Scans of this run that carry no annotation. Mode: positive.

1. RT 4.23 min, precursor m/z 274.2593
88.042 : 0.125
91.021 : 0.047
105.041 : 0.054
106.054 : 0.169
115.026 : 0.042
117.040 : 0.041
130.974 : 0.098
134.971 : 0.041
155.062 : 0.074
166.998 : 0.051
167.089 : 0.043
191.062 : 0.048
203.066 : 0.077
205.013 : 0.044
212.221 : 0.048
230.235 : 0.066
256.248 : 0.308
274.260 : 1.000

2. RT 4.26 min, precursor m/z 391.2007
84.046 : 0.025
110.042 : 0.024
129.074 : 0.025
130.972 : 0.022
148.987 : 0.019
155.057 : 0.022
169.107 : 0.019
187.011 : 0.019
197.104 : 0.023
230.101 : 0.021
265.113 : 0.019
389.212 : 0.158
389.249 : 0.020
391.200 : 1.000

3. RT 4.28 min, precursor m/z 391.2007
70.030 : 0.076
93.038 : 0.044
110.041 : 0.094
130.974 : 0.059
131.060 : 0.042
136.048 : 0.050
147.051 : 0.055
175.124 : 0.042
177.107 : 0.070
202.090 : 0.047
207.149 : 0.040
209.044 : 0.069
329.145 : 0.042
373.175 : 0.142
374.178 : 0.078
389.213 : 0.372
391.201 : 1.000

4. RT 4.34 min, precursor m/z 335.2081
81.036 : 0.039
109.072 : 0.044
112.022 : 0.045
130.976 : 0.132
160.030 : 0.039
217.057 : 0.039
277.098 : 0.054
317.196 : 0.077
318.203 : 0.055
333.155 : 0.143
335.209 : 1.000

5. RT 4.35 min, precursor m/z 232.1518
86.027 : 0.061
91.021 : 0.221
98.028 : 0.142
98.945 : 0.037
105.040 : 0.053
112.960 : 0.034
117.044 : 0.062
119.057 : 1.000
120.060 : 0.063
126.061 : 0.043
130.974 : 0.040
148.986 : 0.055
164.962 : 0.032
232.151 : 0.280

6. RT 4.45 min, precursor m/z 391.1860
138.995 : 0.028
154.991 : 0.063
181.046 : 0.033
195.063 : 0.034
211.059 : 0.299
212.062 : 0.045
227.056 : 0.072
303.093 : 0.033
318.116 : 0.127
335.121 : 0.200
336.123 : 0.046
359.159 : 0.463
360.162 : 0.120
374.182 : 0.887
375.185 : 0.242
376.181 : 0.044
389.214 : 0.052
391.185 : 1.000

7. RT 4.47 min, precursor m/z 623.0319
269.922 : 0.059
287.933 : 0.055
289.930 : 0.078
290.915 : 0.058
331.943 : 0.138
351.950 : 0.117
353.947 : 0.059
393.963 : 0.255
413.969 : 0.158
415.965 : 0.152
455.982 : 0.229
457.978 : 0.071
475.988 : 0.251
477.985 : 0.400
540.003 : 1.000
541.005 : 0.095
558.015 : 0.339
623.031 : 0.794

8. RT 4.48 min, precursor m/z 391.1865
154.991 : 0.071
179.031 : 0.068
195.031 : 0.048
211.057 : 0.138
227.055 : 0.093
303.095 : 0.060
318.116 : 0.092
319.113 : 0.052
335.121 : 0.219
336.125 : 0.065
359.158 : 0.443
360.163 : 0.145
361.160 : 0.046
374.182 : 0.786
375.185 : 0.270
376.185 : 0.075
389.211 : 0.088
391.185 : 1.000

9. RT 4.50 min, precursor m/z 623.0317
287.934 : 0.052
289.930 : 0.069
290.913 : 0.051
331.942 : 0.138
351.949 : 0.089
353.947 : 0.054
393.963 : 0.235
395.958 : 0.045
413.970 : 0.149
415.965 : 0.131
455.982 : 0.194
457.979 : 0.070
475.989 : 0.238
477.984 : 0.370
540.003 : 1.000
541.007 : 0.082
558.014 : 0.330
623.031 : 0.792

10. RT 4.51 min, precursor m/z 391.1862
120.054 : 0.045
154.990 : 0.046
166.999 : 0.054
181.046 : 0.042
211.057 : 0.287
212.064 : 0.071
213.061 : 0.041
227.053 : 0.066
318.116 : 0.067
335.118 : 0.160
336.127 : 0.046
359.158 : 0.373
360.163 : 0.137
374.182 : 1.000
375.183 : 0.223
376.180 : 0.074
389.219 : 0.076
391.187 : 0.961

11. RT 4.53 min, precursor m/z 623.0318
125.963 : 0.051
269.924 : 0.051
287.935 : 0.059
289.930 : 0.084
331.943 : 0.138
351.950 : 0.106
353.946 : 0.057
393.963 : 0.258
413.971 : 0.175
415.966 : 0.140
455.982 : 0.222
457.979 : 0.058
475.989 : 0.257
477.985 : 0.434
540.004 : 1.000
541.007 : 0.093
558.016 : 0.316
623.032 : 0.772

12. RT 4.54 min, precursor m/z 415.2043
91.022 : 0.055
103.022 : 0.014
104.030 : 0.015
107.055 : 0.101
108.059 : 0.016
117.040 : 0.014
119.057 : 1.000
120.060 : 0.143
129.075 : 0.019
133.038 : 0.025
135.054 : 0.177
136.057 : 0.027

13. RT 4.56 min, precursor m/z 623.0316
269.924 : 0.045
287.936 : 0.047
289.931 : 0.076
331.943 : 0.118
333.939 : 0.043
351.949 : 0.092
353.946 : 0.055
393.963 : 0.239
413.971 : 0.120
415.965 : 0.132
455.982 : 0.208
457.979 : 0.068
475.989 : 0.228
477.985 : 0.382
540.004 : 1.000
541.008 : 0.088
558.014 : 0.328
623.032 : 0.832

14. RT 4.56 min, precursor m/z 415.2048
70.028 : 0.016
79.019 : 0.018
84.049 : 0.032
91.021 : 0.075
103.023 : 0.014
104.030 : 0.018
105.038 : 0.020
107.055 : 0.147
117.040 : 0.016
119.057 : 1.000
120.060 : 0.144
129.074 : 0.051
130.041 : 0.018
130.078 : 0.016
130.978 : 0.017
133.038 : 0.023
135.054 : 0.146
136.053 : 0.023

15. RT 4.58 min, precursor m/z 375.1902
154.992 : 0.053
179.031 : 0.099
194.055 : 0.023
195.063 : 0.054
211.059 : 0.195
212.064 : 0.031
287.097 : 0.040
302.121 : 0.078
315.129 : 0.027
319.124 : 0.111
320.128 : 0.025
343.163 : 0.714
344.166 : 0.196
345.162 : 0.040
358.187 : 1.000
359.190 : 0.280
360.187 : 0.063
375.190 : 0.962

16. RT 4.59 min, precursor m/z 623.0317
269.923 : 0.045
289.930 : 0.072
290.914 : 0.046
329.947 : 0.047
331.943 : 0.118
351.949 : 0.092
393.962 : 0.229
395.959 : 0.046
413.970 : 0.137
415.966 : 0.131
455.982 : 0.185
457.979 : 0.063
475.989 : 0.212
477.985 : 0.376
540.004 : 1.000
541.006 : 0.090
558.015 : 0.312
623.032 : 0.807

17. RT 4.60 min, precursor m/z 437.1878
70.028 : 0.036
129.074 : 0.020
148.986 : 0.022
211.061 : 0.020
343.165 : 0.024
358.188 : 0.074
375.190 : 0.195
376.196 : 0.031
397.173 : 1.000
398.175 : 0.256
399.168 : 0.027
412.174 : 0.067
412.676 : 0.020
415.185 : 0.260
416.186 : 0.045
421.180 : 0.117
421.683 : 0.045
437.189 : 0.346

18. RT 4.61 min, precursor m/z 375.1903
126.993 : 0.025
138.995 : 0.026
154.991 : 0.052
179.031 : 0.100
195.063 : 0.052
211.059 : 0.189
212.064 : 0.031
287.097 : 0.038
302.121 : 0.078
319.125 : 0.109
320.128 : 0.024
343.163 : 0.715
344.166 : 0.196
345.162 : 0.043
358.187 : 1.000
359.190 : 0.279
360.187 : 0.063
375.190 : 0.918

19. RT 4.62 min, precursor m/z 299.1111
79.019 : 0.044
98.943 : 0.142
100.959 : 0.052
112.962 : 0.083
123.087 : 0.042
126.992 : 0.044
130.974 : 1.000
138.995 : 0.052
148.987 : 0.735
149.073 : 0.070
166.999 : 0.313
179.030 : 0.127
194.053 : 0.042
195.063 : 0.063
211.060 : 0.266
212.063 : 0.069
223.032 : 0.272
287.095 : 0.054

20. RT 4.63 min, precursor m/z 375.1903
138.995 : 0.024
154.992 : 0.054
179.030 : 0.096
195.064 : 0.054
211.060 : 0.197
212.063 : 0.031
287.096 : 0.037
302.121 : 0.083
315.130 : 0.024
319.125 : 0.109
320.127 : 0.031
343.162 : 0.723
344.165 : 0.201
345.162 : 0.043
358.186 : 1.000
359.190 : 0.286
360.187 : 0.057
375.190 : 0.935

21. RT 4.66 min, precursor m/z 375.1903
126.993 : 0.051
130.975 : 0.051
148.987 : 0.046
154.991 : 0.060
179.031 : 0.124
195.063 : 0.063
211.059 : 0.189
287.094 : 0.048
302.121 : 0.094
319.126 : 0.126
320.125 : 0.039
343.162 : 0.852
344.165 : 0.213
345.160 : 0.040
358.187 : 1.000
359.190 : 0.286
360.186 : 0.048
375.190 : 0.981

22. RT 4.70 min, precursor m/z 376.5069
84.047 : 0.061
110.041 : 0.150
112.961 : 0.120
120.054 : 0.098
130.975 : 0.285
148.986 : 0.236
166.998 : 0.065
211.060 : 0.260
212.062 : 0.068
217.120 : 0.076
223.032 : 0.322
302.116 : 0.077
318.228 : 0.067
320.129 : 0.061
343.162 : 0.328
358.187 : 1.000
359.186 : 0.298
360.190 : 0.069

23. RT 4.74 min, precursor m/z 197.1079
70.030 : 0.230
72.045 : 0.062
91.021 : 0.057
92.988 : 0.051
98.028 : 0.321
98.945 : 0.092
100.045 : 0.135
124.084 : 0.398
141.112 : 0.145
153.044 : 0.079
154.049 : 1.000
169.110 : 0.236
197.107 : 0.263

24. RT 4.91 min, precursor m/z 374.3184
95.052 : 0.026
110.041 : 0.020
112.961 : 0.022
130.974 : 0.159
148.986 : 0.066
166.997 : 0.022
223.031 : 0.054
255.216 : 1.000
256.220 : 0.173
263.128 : 0.026
331.941 : 0.021
343.163 : 0.033
374.319 : 0.073

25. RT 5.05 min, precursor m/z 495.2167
86.027 : 0.023
104.077 : 0.020
105.003 : 0.751
106.006 : 0.069
136.050 : 0.044
154.992 : 0.031
184.052 : 0.033
195.063 : 0.033
211.060 : 0.130
212.063 : 0.029
373.180 : 0.041
374.177 : 0.020
383.085 : 0.040
439.151 : 0.126
440.157 : 0.106
478.212 : 0.046
493.276 : 0.026
495.216 : 1.000

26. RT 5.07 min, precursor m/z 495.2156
86.064 : 0.019
105.003 : 0.849
106.007 : 0.048
138.994 : 0.020
149.071 : 0.021
154.991 : 0.026
184.055 : 0.023
195.063 : 0.027
211.059 : 0.143
373.174 : 0.042
374.183 : 0.061
419.177 : 0.021
439.151 : 0.169
440.155 : 0.066
441.156 : 0.027
478.214 : 0.061
479.217 : 0.030
495.215 : 1.000

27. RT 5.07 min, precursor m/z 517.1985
115.059 : 0.028
130.975 : 0.038
148.986 : 0.039
177.081 : 0.031
213.035 : 0.032
515.278 : 0.035
515.370 : 0.104
517.199 : 1.000

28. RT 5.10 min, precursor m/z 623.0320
269.923 : 0.056
287.934 : 0.051
289.930 : 0.076
331.943 : 0.135
351.950 : 0.101
353.946 : 0.054
373.956 : 0.049
393.963 : 0.251
413.970 : 0.158
415.966 : 0.164
455.982 : 0.211
457.978 : 0.061
475.989 : 0.245
477.985 : 0.387
540.003 : 1.000
541.005 : 0.075
558.015 : 0.320
623.032 : 0.775

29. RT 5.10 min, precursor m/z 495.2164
77.004 : 0.020
105.003 : 0.757
106.006 : 0.089
154.991 : 0.037
195.060 : 0.039
196.070 : 0.019
211.059 : 0.178
212.065 : 0.025
318.116 : 0.015
373.176 : 0.056
374.177 : 0.030
422.149 : 0.016
439.153 : 0.199
440.154 : 0.058
478.214 : 0.096
479.211 : 0.023
493.282 : 0.020
495.216 : 1.000

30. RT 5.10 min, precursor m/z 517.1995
184.054 : 0.045
515.368 : 0.067
517.200 : 1.000

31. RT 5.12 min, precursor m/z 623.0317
269.922 : 0.056
287.936 : 0.046
289.930 : 0.079
290.915 : 0.046
291.925 : 0.050
331.943 : 0.127
351.951 : 0.104
393.963 : 0.239
413.970 : 0.171
415.965 : 0.137
455.983 : 0.210
457.980 : 0.055
475.989 : 0.222
477.985 : 0.383
540.004 : 1.000
541.007 : 0.081
558.015 : 0.315
623.032 : 0.746

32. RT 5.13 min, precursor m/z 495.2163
77.004 : 0.025
105.003 : 0.492
106.006 : 0.079
120.054 : 0.023
130.974 : 0.030
154.991 : 0.038
195.062 : 0.027
211.058 : 0.119
212.066 : 0.027
327.276 : 0.031
329.183 : 0.024
373.175 : 0.025
374.182 : 0.031
439.151 : 0.157
440.153 : 0.049
478.212 : 0.045
479.216 : 0.043
495.216 : 1.000

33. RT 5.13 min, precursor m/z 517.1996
86.027 : 0.058
86.063 : 0.064
148.990 : 0.067
189.067 : 0.078
461.135 : 0.064
515.362 : 0.162
517.198 : 1.000

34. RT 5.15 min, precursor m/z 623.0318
269.922 : 0.054
289.929 : 0.078
290.914 : 0.047
331.943 : 0.130
351.950 : 0.094
353.948 : 0.046
393.964 : 0.268
395.960 : 0.046
413.970 : 0.147
415.965 : 0.142
455.982 : 0.199
457.981 : 0.063
475.990 : 0.237
477.985 : 0.385
540.004 : 1.000
541.007 : 0.094
558.015 : 0.300
623.032 : 0.773

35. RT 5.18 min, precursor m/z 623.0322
269.922 : 0.051
287.934 : 0.047
289.931 : 0.085
290.915 : 0.050
331.942 : 0.128
351.950 : 0.107
373.956 : 0.051
393.963 : 0.274
413.969 : 0.149
415.966 : 0.140
455.982 : 0.215
457.979 : 0.066
475.989 : 0.250
477.984 : 0.395
540.003 : 1.000
541.007 : 0.081
558.014 : 0.317
623.031 : 0.776

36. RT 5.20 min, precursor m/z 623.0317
269.923 : 0.057
287.934 : 0.052
289.930 : 0.076
290.914 : 0.053
329.946 : 0.049
331.943 : 0.152
351.951 : 0.094
393.963 : 0.264
413.971 : 0.162
415.966 : 0.136
455.982 : 0.227
457.980 : 0.088
475.989 : 0.250
477.984 : 0.375
540.004 : 1.000
541.006 : 0.084
558.015 : 0.323
623.031 : 0.768

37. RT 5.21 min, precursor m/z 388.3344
69.033 : 0.015
88.044 : 0.038
95.051 : 0.019
109.071 : 0.021
114.062 : 0.176
115.064 : 0.023
130.975 : 0.018
132.075 : 0.629
133.078 : 0.078
148.988 : 0.024
150.088 : 0.060
194.996 : 0.017
283.250 : 1.000
284.252 : 0.177
388.332 : 0.164

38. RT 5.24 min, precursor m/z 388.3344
70.029 : 0.044
88.043 : 0.084
95.053 : 0.022
114.062 : 0.048
130.975 : 0.036
132.075 : 0.635
133.077 : 0.046
150.088 : 0.072
283.249 : 1.000
284.252 : 0.260
285.254 : 0.018
388.334 : 0.104

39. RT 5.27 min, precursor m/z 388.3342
81.036 : 0.023
88.041 : 0.029
114.062 : 0.110
130.973 : 0.029
132.075 : 0.624
133.082 : 0.033
150.088 : 0.099
223.044 : 0.038
225.026 : 0.104
283.248 : 1.000
284.254 : 0.146
285.256 : 0.034
299.051 : 0.057
370.075 : 0.024
388.333 : 0.118

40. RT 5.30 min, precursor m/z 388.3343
84.048 : 0.042
88.042 : 0.041
110.038 : 0.037
114.064 : 0.091
132.075 : 0.590
150.086 : 0.068
207.013 : 0.056
223.045 : 0.232
225.025 : 0.530
226.022 : 0.065
227.015 : 0.036
281.036 : 0.075
283.013 : 0.040
283.248 : 1.000
284.250 : 0.176
299.051 : 0.219
301.051 : 0.042
388.335 : 0.122

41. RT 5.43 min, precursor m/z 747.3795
211.057 : 0.040
355.165 : 0.022
360.180 : 0.022
447.241 : 0.021
462.210 : 0.027
518.279 : 0.031
520.291 : 0.034
537.302 : 0.037
568.292 : 0.065
583.246 : 0.023
691.314 : 0.024
692.320 : 0.020
730.367 : 0.033
747.378 : 1.000

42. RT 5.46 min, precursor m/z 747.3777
195.061 : 0.033
211.060 : 0.039
316.102 : 0.030
360.176 : 0.036
517.277 : 0.029
518.275 : 0.041
520.293 : 0.034
537.311 : 0.069
568.285 : 0.038
583.252 : 0.041
691.319 : 0.029
730.387 : 0.035
731.366 : 0.030
747.377 : 1.000

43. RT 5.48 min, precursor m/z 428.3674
67.018 : 0.024
69.033 : 0.032
86.063 : 0.036
95.054 : 0.032
97.070 : 0.024
107.058 : 0.024
121.073 : 0.028
125.068 : 0.026
309.266 : 1.000
310.270 : 0.302
311.276 : 0.053
428.364 : 0.084

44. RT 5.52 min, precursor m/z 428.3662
95.053 : 0.037
109.071 : 0.049
130.973 : 0.041
309.268 : 1.000
310.273 : 0.246
311.273 : 0.056
428.364 : 0.099

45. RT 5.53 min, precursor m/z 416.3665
109.072 : 0.015
130.975 : 0.015
132.073 : 0.017
283.250 : 0.144
284.253 : 0.039
297.266 : 1.000
298.268 : 0.281
299.270 : 0.034
416.362 : 0.062

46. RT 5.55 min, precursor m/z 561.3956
559.150 : 0.044
561.394 : 1.000

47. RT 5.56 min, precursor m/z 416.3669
95.053 : 0.016
130.972 : 0.013
283.205 : 0.015
283.249 : 0.575
284.253 : 0.159
285.262 : 0.013
297.266 : 1.000
298.271 : 0.271
299.270 : 0.017
416.364 : 0.063

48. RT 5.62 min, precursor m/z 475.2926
147.096 : 0.023
174.994 : 0.017
251.031 : 1.000
252.035 : 0.154
253.036 : 0.020
269.047 : 0.021
307.098 : 0.780
308.100 : 0.218
309.105 : 0.026
325.110 : 0.035
348.126 : 0.011
363.162 : 0.566
364.165 : 0.225
365.171 : 0.022
381.173 : 0.014
419.227 : 0.048
420.231 : 0.014
473.340 : 0.204

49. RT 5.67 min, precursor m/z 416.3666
70.029 : 0.014
88.043 : 0.070
95.053 : 0.010
114.062 : 0.147
115.064 : 0.014
132.075 : 0.809
133.079 : 0.063
150.087 : 0.065
251.029 : 0.046
283.250 : 0.034
297.266 : 0.014
307.094 : 0.010
311.282 : 1.000
312.286 : 0.256
313.288 : 0.025
416.366 : 0.192

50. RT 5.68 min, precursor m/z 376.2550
86.027 : 0.137
91.022 : 0.029
115.025 : 0.019
117.041 : 0.238
119.057 : 0.551
120.059 : 0.046
129.042 : 0.020
130.049 : 0.020
131.058 : 0.104
143.058 : 0.019
145.075 : 1.000
146.080 : 0.124
157.076 : 0.030
159.092 : 0.390
160.096 : 0.060
171.095 : 0.026
185.111 : 0.039
376.257 : 0.029

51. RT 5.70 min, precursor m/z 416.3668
70.030 : 0.029
71.049 : 0.014
85.068 : 0.010
88.042 : 0.044
95.055 : 0.016
114.063 : 0.120
132.075 : 0.763
133.078 : 0.074
150.088 : 0.063
251.033 : 0.018
283.245 : 0.017
311.282 : 1.000
312.285 : 0.214
313.290 : 0.022
416.365 : 0.165

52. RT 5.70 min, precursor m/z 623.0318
289.931 : 0.067
291.924 : 0.048
331.943 : 0.128
351.951 : 0.090
373.955 : 0.054
393.963 : 0.219
413.970 : 0.133
415.964 : 0.134
455.982 : 0.217
457.978 : 0.068
475.988 : 0.246
477.985 : 0.409
540.003 : 1.000
541.006 : 0.081
558.015 : 0.341
619.440 : 0.057
620.443 : 0.054
623.031 : 0.846

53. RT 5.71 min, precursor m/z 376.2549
86.026 : 0.115
91.021 : 0.054
115.024 : 0.025
117.041 : 0.169
118.047 : 0.040
119.057 : 0.689
120.061 : 0.064
130.050 : 0.023
131.058 : 0.132
132.063 : 0.027
143.060 : 0.052
145.076 : 1.000
146.080 : 0.067
148.988 : 0.022
157.077 : 0.051
159.092 : 0.476
160.098 : 0.053
376.258 : 0.022

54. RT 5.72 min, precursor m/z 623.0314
287.933 : 0.045
289.930 : 0.070
331.943 : 0.125
333.940 : 0.040
351.951 : 0.091
353.946 : 0.047
393.963 : 0.218
395.956 : 0.040
413.970 : 0.135
415.965 : 0.126
455.982 : 0.196
457.977 : 0.059
475.988 : 0.219
477.985 : 0.362
540.004 : 1.000
541.005 : 0.094
558.015 : 0.334
623.031 : 0.801

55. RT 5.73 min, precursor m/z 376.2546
86.027 : 0.169
91.022 : 0.024
105.041 : 0.022
116.032 : 0.021
117.041 : 0.178
118.045 : 0.032
119.056 : 0.621
120.060 : 0.049
128.034 : 0.020
131.058 : 0.112
145.076 : 1.000
146.078 : 0.116
157.077 : 0.066
159.093 : 0.368
160.097 : 0.040
185.111 : 0.030
204.152 : 0.037
376.251 : 0.029

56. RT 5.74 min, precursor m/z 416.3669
70.028 : 0.029
88.044 : 0.048
109.070 : 0.019
114.062 : 0.093
119.060 : 0.011
132.075 : 0.854
133.078 : 0.089
148.989 : 0.012
150.088 : 0.060
251.030 : 0.020
283.248 : 0.015
297.263 : 0.015
311.282 : 1.000
312.286 : 0.266
313.289 : 0.033
416.365 : 0.188

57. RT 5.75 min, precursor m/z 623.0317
289.930 : 0.079
290.914 : 0.046
291.926 : 0.052
331.943 : 0.129
351.950 : 0.076
393.964 : 0.210
413.970 : 0.148
415.965 : 0.129
455.982 : 0.198
457.979 : 0.061
475.989 : 0.201
477.985 : 0.377
478.983 : 0.043
540.003 : 1.000
541.008 : 0.083
558.017 : 0.310
620.443 : 0.046
623.031 : 0.792

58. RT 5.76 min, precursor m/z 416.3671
70.031 : 0.025
84.050 : 0.011
85.065 : 0.011
88.044 : 0.035
109.072 : 0.020
114.061 : 0.092
115.063 : 0.012
132.075 : 0.736
133.078 : 0.065
150.088 : 0.114
311.283 : 1.000
312.286 : 0.287
313.286 : 0.022
416.368 : 0.165

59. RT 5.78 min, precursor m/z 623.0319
269.923 : 0.043
287.933 : 0.050
289.930 : 0.079
290.914 : 0.053
331.943 : 0.128
333.939 : 0.043
351.952 : 0.084
393.963 : 0.227
413.970 : 0.151
415.965 : 0.119
455.982 : 0.220
457.980 : 0.070
475.989 : 0.217
477.984 : 0.382
540.004 : 1.000
541.007 : 0.075
558.015 : 0.296
623.031 : 0.851

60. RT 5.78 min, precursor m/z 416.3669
70.029 : 0.026
88.041 : 0.045
114.061 : 0.126
132.075 : 0.895
133.079 : 0.036
150.086 : 0.109
228.969 : 0.021
251.032 : 0.064
311.283 : 1.000
312.286 : 0.236
313.284 : 0.040
416.365 : 0.203

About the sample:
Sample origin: Staphylococcus sp.
Acquired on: impact HD
Run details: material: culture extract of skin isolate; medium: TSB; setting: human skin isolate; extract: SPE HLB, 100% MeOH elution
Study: Human Skin Microbiome Isolates
MassIVE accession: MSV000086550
